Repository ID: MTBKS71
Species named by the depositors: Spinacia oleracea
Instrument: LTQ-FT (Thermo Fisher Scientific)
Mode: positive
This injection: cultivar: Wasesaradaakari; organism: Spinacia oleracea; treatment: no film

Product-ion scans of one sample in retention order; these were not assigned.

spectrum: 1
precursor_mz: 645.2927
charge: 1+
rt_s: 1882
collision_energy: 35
mz_array: [448.0985,460.1553,490.1452,522.1486,595.2155,613.1558]
intensity_array: [72,40,77,87,56,999]

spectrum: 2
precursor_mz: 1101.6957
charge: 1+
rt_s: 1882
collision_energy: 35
mz_array: [339.2198,485.2159,486.1804,504.2947,607.3470,632.2780,647.2026,665.2582,891.3566,892.2445,970.5123,1043.2925,1083.5416]
intensity_array: [82,162,84,45,125,42,245,999,45,58,55,188,222]

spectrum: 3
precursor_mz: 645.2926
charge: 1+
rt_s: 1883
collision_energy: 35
mz_array: [448.1756,490.1017,522.1351,595.1717,613.1464]
intensity_array: [75,78,83,64,999]

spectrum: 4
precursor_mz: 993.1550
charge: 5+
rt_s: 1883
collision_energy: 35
mz_array: [700.2026,764.5180,820.9578,892.7909,918.0071,934.7043,944.4993,949.2130,1048.2081,1048.9713,1064.7375,1104.7136,1105.5979,1107.0735,1144.8503,1188.7389,1235.5990,1236.4705,1273.5398,1274.3176,1376.3783,1376.9960]
intensity_array: [186,336,357,177,231,388,201,433,545,201,228,999,302,480,251,310,299,185,175,369,312,189]

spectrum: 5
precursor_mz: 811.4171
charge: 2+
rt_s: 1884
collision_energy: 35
mz_array: [666.1032,679.7418,680.4990,722.6854,723.5639,727.5930,728.4169,736.2450,736.9798,788.1024,789.1159,793.2258,794.0316,994.4358,995.4288,1065.3961,1066.4797,1164.5016,1165.4863,1166.4674,1221.4662,1222.5171]
intensity_array: [310,460,672,240,56,82,54,544,999,208,63,100,47,76,46,130,111,242,219,60,135,113]

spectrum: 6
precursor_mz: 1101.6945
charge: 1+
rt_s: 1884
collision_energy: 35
mz_array: [339.2582,391.1869,485.2068,486.2393,504.2118,607.3251,647.3499,665.3092,891.2798,892.2925,1043.3916,1083.4728]
intensity_array: [52,48,143,59,59,82,228,999,52,54,175,221]

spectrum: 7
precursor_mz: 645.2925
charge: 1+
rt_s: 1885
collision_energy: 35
mz_array: [448.1869,490.2593,522.1231,595.1673,613.1221]
intensity_array: [74,84,78,57,999]

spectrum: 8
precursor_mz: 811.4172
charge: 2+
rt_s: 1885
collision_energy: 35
mz_array: [308.2090,665.8521,666.4661,679.7279,680.3923,722.6625,723.4192,727.6354,736.5403,737.4323,788.0665,793.5342,994.4089,1065.4412,1066.4827,1164.4119,1165.4690,1166.4415,1221.4785,1222.4906,1223.5442]
intensity_array: [48,131,168,237,605,219,53,47,999,274,190,98,42,99,77,179,213,48,80,111,46]

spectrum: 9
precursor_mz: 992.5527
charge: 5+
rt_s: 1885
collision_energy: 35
mz_array: [700.5455,764.3580,765.1134,821.0575,918.0067,934.5487,944.6504,949.1941,1048.1296,1065.1290,1104.7390,1105.6985,1107.0228,1107.6418,1144.8149,1187.2784,1188.9835,1207.3348,1235.5967,1273.9086,1376.3485,1377.3063]
intensity_array: [370,393,164,271,203,193,335,314,716,180,999,233,410,212,204,166,169,193,293,563,508,187]

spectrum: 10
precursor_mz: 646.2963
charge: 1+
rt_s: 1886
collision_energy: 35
mz_array: [448.1628,449.1831,490.1778,491.1696,522.1646,523.1392,595.2637,596.2151,613.1341,614.1391]
intensity_array: [52,63,66,51,72,66,46,51,758,999]

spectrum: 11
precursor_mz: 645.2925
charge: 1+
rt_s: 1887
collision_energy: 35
mz_array: [448.1871,490.2541,522.1575,595.2229,613.1410]
intensity_array: [77,81,80,61,999]

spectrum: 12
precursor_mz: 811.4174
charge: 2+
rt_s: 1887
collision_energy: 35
mz_array: [666.1081,666.9655,680.0665,680.9336,722.6219,723.5325,727.7145,736.5872,737.5326,788.1758,793.0740,794.0449,1065.3997,1066.4431,1164.4424,1165.4680,1166.4319,1221.4078,1222.4519]
intensity_array: [204,40,606,201,142,46,57,999,194,134,66,52,56,77,162,157,55,58,107]
